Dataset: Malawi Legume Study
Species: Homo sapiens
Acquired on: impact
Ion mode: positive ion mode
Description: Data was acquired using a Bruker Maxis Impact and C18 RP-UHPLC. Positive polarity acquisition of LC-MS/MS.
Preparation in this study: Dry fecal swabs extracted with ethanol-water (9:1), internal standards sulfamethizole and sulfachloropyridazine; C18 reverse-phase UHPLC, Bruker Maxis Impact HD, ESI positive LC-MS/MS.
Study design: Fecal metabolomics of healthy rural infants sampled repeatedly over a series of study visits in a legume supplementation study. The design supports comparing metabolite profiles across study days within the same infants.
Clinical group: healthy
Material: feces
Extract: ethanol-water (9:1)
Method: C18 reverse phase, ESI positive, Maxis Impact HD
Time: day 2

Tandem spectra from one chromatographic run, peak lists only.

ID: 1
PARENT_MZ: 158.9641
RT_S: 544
90.976 : 100
133.073 : 5
146.080 : 5

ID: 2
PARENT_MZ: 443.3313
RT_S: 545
97.066 : 4
128.954 : 3
139.067 : 4
163.153 : 5
166.059 : 3
204.118 : 3
215.042 : 3
216.933 : 4
218.917 : 3
226.935 : 4
256.124 : 3
259.010 : 4
263.958 : 3
311.102 : 4
331.944 : 4
339.950 : 4
341.199 : 4
370.197 : 5
371.038 : 5
375.218 : 6
389.178 : 4
443.337 : 100

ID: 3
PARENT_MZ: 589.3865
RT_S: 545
90.976 : 3
121.059 : 3
184.892 : 5
185.120 : 3
190.977 : 3
195.969 : 5
200.088 : 4
271.117 : 3
296.084 : 3
346.234 : 3
365.163 : 3
385.984 : 3
449.355 : 3
494.891 : 3
558.002 : 3
567.370 : 3
586.411 : 4
587.043 : 4
587.278 : 4
587.375 : 3
587.547 : 100
589.385 : 4

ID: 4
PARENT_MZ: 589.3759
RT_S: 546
195.969 : 3
216.922 : 3
219.019 : 3
226.954 : 3
229.145 : 3
296.203 : 3
342.774 : 3
352.806 : 4
367.141 : 3
386.963 : 3
392.892 : 3
419.939 : 3
420.881 : 6
424.905 : 3
539.155 : 3
585.904 : 3
586.039 : 3
586.439 : 3
586.493 : 5
587.488 : 9
587.550 : 100
589.384 : 12

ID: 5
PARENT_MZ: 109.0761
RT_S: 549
74.938 : 9
109.076 : 100

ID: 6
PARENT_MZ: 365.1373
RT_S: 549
86.995 : 6
90.976 : 15
123.047 : 7
137.062 : 10
148.027 : 6
150.061 : 5
157.100 : 7
158.967 : 33
167.920 : 6
184.890 : 14
187.072 : 7
226.122 : 6
226.952 : 35
238.917 : 5
248.967 : 5
296.024 : 7
306.317 : 9
310.039 : 9
311.147 : 7
347.227 : 7
363.170 : 10
365.137 : 100

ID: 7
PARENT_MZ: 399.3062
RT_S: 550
90.979 : 11
107.968 : 6
111.079 : 7
115.086 : 5
179.851 : 6
184.888 : 10
190.899 : 10
193.081 : 5
195.969 : 12
218.205 : 5
234.026 : 6
236.207 : 4
237.111 : 5
269.119 : 5
284.816 : 12
285.194 : 6
352.917 : 9
353.809 : 5
356.977 : 6
395.666 : 7
397.285 : 9
399.312 : 100

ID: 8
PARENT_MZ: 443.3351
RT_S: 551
107.967 : 8
140.047 : 5
169.037 : 5
171.120 : 7
173.996 : 7
195.970 : 7
205.102 : 5
216.918 : 5
218.914 : 6
220.899 : 5
226.958 : 7
240.212 : 6
259.007 : 5
313.912 : 5
315.034 : 6
352.174 : 6
397.117 : 5
399.235 : 9
399.927 : 6
400.191 : 6
436.148 : 5
443.335 : 100

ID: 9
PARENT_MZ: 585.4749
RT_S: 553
81.026 : 7
89.057 : 7
95.087 : 10
109.098 : 9
115.076 : 9
170.036 : 9
190.902 : 7
196.971 : 7
226.949 : 26
291.113 : 8
299.137 : 12
361.133 : 7
471.545 : 10
494.895 : 7
496.901 : 7
546.374 : 8
582.319 : 19
582.372 : 58
582.868 : 21
583.392 : 35
583.873 : 8
585.482 : 100

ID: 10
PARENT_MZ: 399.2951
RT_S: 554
82.944 : 36
87.975 : 35
122.012 : 38
123.041 : 40
132.010 : 35
135.086 : 47
177.081 : 36
184.889 : 100
185.860 : 50
187.046 : 40
201.044 : 47
202.897 : 47
226.928 : 39
233.024 : 38
302.835 : 46
306.375 : 49
353.057 : 39
353.231 : 39
353.921 : 43
357.194 : 42
397.289 : 82
397.326 : 64

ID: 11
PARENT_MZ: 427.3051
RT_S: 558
90.976 : 19
149.098 : 6
158.968 : 11
165.093 : 9
177.092 : 6
183.069 : 8
190.024 : 16
190.900 : 6
193.086 : 6
219.141 : 6
226.955 : 24
238.121 : 7
255.115 : 6
296.915 : 8
310.833 : 8
366.200 : 6
384.953 : 6
425.211 : 18
425.270 : 5
425.299 : 10
425.369 : 8
427.303 : 100

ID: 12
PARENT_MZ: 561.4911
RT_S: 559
81.024 : 9
90.973 : 14
99.080 : 17
152.010 : 9
158.962 : 22
168.038 : 10
190.021 : 15
226.949 : 12
233.024 : 13
242.130 : 9
262.250 : 12
282.282 : 14
283.257 : 9
299.297 : 13
310.315 : 15
426.933 : 11
541.514 : 11
544.527 : 11
559.379 : 95
559.518 : 100
559.883 : 12
561.491 : 60

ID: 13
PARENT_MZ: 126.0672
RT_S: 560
83.061 : 6
84.057 : 7
124.086 : 26
126.067 : 100

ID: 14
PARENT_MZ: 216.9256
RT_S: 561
80.947 : 100
82.950 : 9
90.976 : 34
135.095 : 11
173.076 : 8
173.098 : 12
176.110 : 10
187.122 : 16
191.997 : 12
201.094 : 10

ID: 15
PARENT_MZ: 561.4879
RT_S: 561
101.090 : 6
151.009 : 7
158.968 : 14
226.945 : 19
246.927 : 6
252.263 : 7
264.270 : 75
265.270 : 28
282.276 : 7
283.272 : 7
283.293 : 7
295.892 : 8
310.313 : 7
515.309 : 9
525.165 : 8
526.509 : 15
544.509 : 47
545.515 : 25
559.320 : 14
559.375 : 85
559.518 : 52
561.491 : 100

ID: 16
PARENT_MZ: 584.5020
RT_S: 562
121.110 : 15
132.988 : 14
135.001 : 14
137.099 : 13
184.895 : 22
195.972 : 27
227.127 : 15
256.140 : 15
263.955 : 19
264.963 : 14
281.257 : 22
288.927 : 14
341.081 : 15
352.802 : 23
389.101 : 14
493.338 : 14
494.893 : 27
537.905 : 15
558.020 : 21
582.373 : 100
582.867 : 57
584.496 : 99

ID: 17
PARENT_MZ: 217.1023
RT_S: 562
80.948 : 26
90.980 : 6
150.923 : 3
158.966 : 2
175.102 : 2
190.107 : 4
200.071 : 4
200.124 : 4
201.119 : 4
217.105 : 100

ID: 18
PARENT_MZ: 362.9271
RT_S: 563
90.975 : 51
108.992 : 7
126.027 : 27
137.135 : 8
144.042 : 8
158.963 : 45
159.042 : 9
160.952 : 7
163.072 : 8
172.911 : 6
226.950 : 100
230.948 : 7
233.122 : 6
233.939 : 7
234.975 : 8
258.886 : 9
290.027 : 10
293.924 : 7
361.121 : 17
361.151 : 14
361.176 : 14
361.229 : 10

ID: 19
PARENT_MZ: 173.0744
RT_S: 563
101.074 : 64
113.033 : 83
130.063 : 100
135.059 : 38

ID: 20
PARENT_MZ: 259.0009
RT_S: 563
80.946 : 7
90.976 : 100
104.010 : 18
105.002 : 11
147.015 : 12
148.010 : 22
151.110 : 11
160.054 : 10
171.083 : 8
174.131 : 9
175.080 : 13
178.098 : 9
191.011 : 17
191.901 : 13
193.071 : 8
193.093 : 14
199.102 : 10
203.034 : 9
219.101 : 9
242.070 : 12
257.182 : 9

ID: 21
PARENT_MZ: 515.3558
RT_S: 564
132.982 : 7
157.114 : 6
173.021 : 8
184.895 : 6
190.902 : 10
216.928 : 14
226.956 : 16
283.235 : 7
284.288 : 22
285.300 : 6
292.120 : 7
314.984 : 6
343.066 : 6
365.030 : 6
368.994 : 6
399.926 : 6
408.265 : 9
477.495 : 6
494.499 : 7
512.511 : 7
513.304 : 8
515.358 : 100

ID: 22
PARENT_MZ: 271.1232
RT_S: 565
97.064 : 18
106.951 : 15
135.003 : 40
137.054 : 19
147.080 : 18
148.088 : 38
151.122 : 14
190.091 : 14
195.165 : 15
197.079 : 19
229.147 : 18
230.142 : 100
231.129 : 17

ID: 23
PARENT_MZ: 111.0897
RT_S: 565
88.003 : 6
97.009 : 13
102.952 : 4
107.012 : 6
111.092 : 100

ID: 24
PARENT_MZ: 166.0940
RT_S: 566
84.046 : 3
107.059 : 2
107.085 : 3
124.087 : 100
125.073 : 11
148.087 : 10
149.084 : 3

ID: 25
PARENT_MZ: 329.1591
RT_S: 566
90.978 : 35
104.007 : 4
124.090 : 5
137.057 : 5
148.009 : 4
149.055 : 14
152.006 : 4
158.962 : 12
165.114 : 8
167.065 : 5
168.052 : 6
177.089 : 5
192.069 : 5
207.123 : 25
240.978 : 5
263.052 : 4
289.165 : 5
290.820 : 4
325.121 : 5
327.170 : 7
327.224 : 8
329.160 : 100

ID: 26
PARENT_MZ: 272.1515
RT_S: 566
99.079 : 5
104.010 : 5
111.043 : 4
148.086 : 10
162.106 : 4
173.105 : 4
184.896 : 7
188.054 : 8
189.081 : 6
189.114 : 11
197.080 : 6
202.092 : 5
206.991 : 4
212.042 : 6
227.013 : 7
229.125 : 4
230.140 : 44
231.128 : 10
233.153 : 4
253.158 : 6
270.315 : 8
272.151 : 100

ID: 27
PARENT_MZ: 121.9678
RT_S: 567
107.060 : 21
121.966 : 100

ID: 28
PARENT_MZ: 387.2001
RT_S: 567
90.974 : 4
105.000 : 4
153.097 : 5
169.032 : 4
190.024 : 5
191.019 : 6
195.101 : 6
195.969 : 4
197.067 : 6
197.097 : 5
216.922 : 4
239.107 : 4
253.138 : 5
254.968 : 4
255.117 : 6
308.126 : 6
320.107 : 5
341.194 : 12
385.180 : 11
385.257 : 27
385.298 : 24
387.199 : 100

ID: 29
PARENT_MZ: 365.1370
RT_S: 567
90.976 : 6
108.987 : 3
111.043 : 3
117.089 : 2
123.041 : 2
123.080 : 5
158.967 : 12
195.982 : 3
204.114 : 3
210.091 : 3
226.906 : 7
226.952 : 15
228.955 : 2
229.097 : 4
243.098 : 2
260.721 : 3
309.138 : 4
311.131 : 3
329.124 : 3
363.175 : 8
363.241 : 4
365.140 : 100

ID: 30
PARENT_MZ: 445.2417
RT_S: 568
87.978 : 6
90.976 : 6
100.110 : 6
101.071 : 5
158.956 : 5
177.029 : 5
195.972 : 7
214.115 : 5
223.088 : 5
259.093 : 7
263.958 : 9
291.163 : 5
309.033 : 5
341.210 : 8
389.173 : 17
399.244 : 6
411.198 : 5
442.330 : 5
443.219 : 8
443.263 : 17
443.335 : 100
445.238 : 74
